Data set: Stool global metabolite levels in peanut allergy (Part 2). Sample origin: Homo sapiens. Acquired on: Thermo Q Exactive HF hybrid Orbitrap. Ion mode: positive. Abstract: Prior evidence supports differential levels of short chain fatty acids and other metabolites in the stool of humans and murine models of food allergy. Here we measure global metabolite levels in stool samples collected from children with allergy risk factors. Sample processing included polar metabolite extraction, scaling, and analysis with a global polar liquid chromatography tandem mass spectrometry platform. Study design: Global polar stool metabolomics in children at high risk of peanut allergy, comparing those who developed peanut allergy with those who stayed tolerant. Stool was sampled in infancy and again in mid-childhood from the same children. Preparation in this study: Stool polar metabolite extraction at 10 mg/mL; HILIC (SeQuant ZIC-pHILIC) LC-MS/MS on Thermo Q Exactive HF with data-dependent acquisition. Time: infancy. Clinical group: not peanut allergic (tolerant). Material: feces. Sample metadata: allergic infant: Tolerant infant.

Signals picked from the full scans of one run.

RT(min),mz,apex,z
6.34,374.2305,6.7e4,-
6.34,224.1856,6.7e4,-
6.36,174.0766,4.1e5,-
6.36,376.2498,3.8e5,1
6.36,461.2083,3.6e5,1
6.36,216.1425,1.9e5,-
6.36,176.1125,1.7e5,-
6.36,236.1831,1.7e5,-
6.36,180.1596,1.5e5,-
6.36,408.2328,1.2e5,-
6.36,196.0973,1.1e5,-
6.36,232.0998,1.0e5,-
6.36,173.0926,1.0e5,-
6.36,272.1843,9.0e4,-
6.36,246.1147,8.8e4,1
6.36,219.3468,6.3e4,-
6.38,171.1496,5.2e5,1
6.38,461.2126,3.1e5,1
6.38,247.1120,2.5e5,1
6.38,184.0973,2.4e5,-
6.38,214.0912,2.2e5,-
6.38,229.0975,1.8e5,-
6.38,139.0183,1.7e5,-
6.38,253.1519,1.5e5,-
6.38,377.2497,1.1e5,-
6.38,505.2976,1.0e5,-
6.38,131.0642,1.0e5,-
6.38,230.1012,1.0e5,-
6.38,462.2115,9.9e4,-
6.38,178.0535,9.9e4,-
6.38,226.1079,9.6e4,-
6.38,162.0765,8.7e4,-
6.38,136.0761,7.4e4,-
6.38,231.1124,6.6e4,-
6.38,317.1812,6.4e4,-
6.41,156.0660,5.2e5,-
6.41,182.0816,4.6e5,1
6.41,376.2466,3.9e5,1
6.41,166.0867,2.5e5,-
6.41,163.1333,2.3e5,-
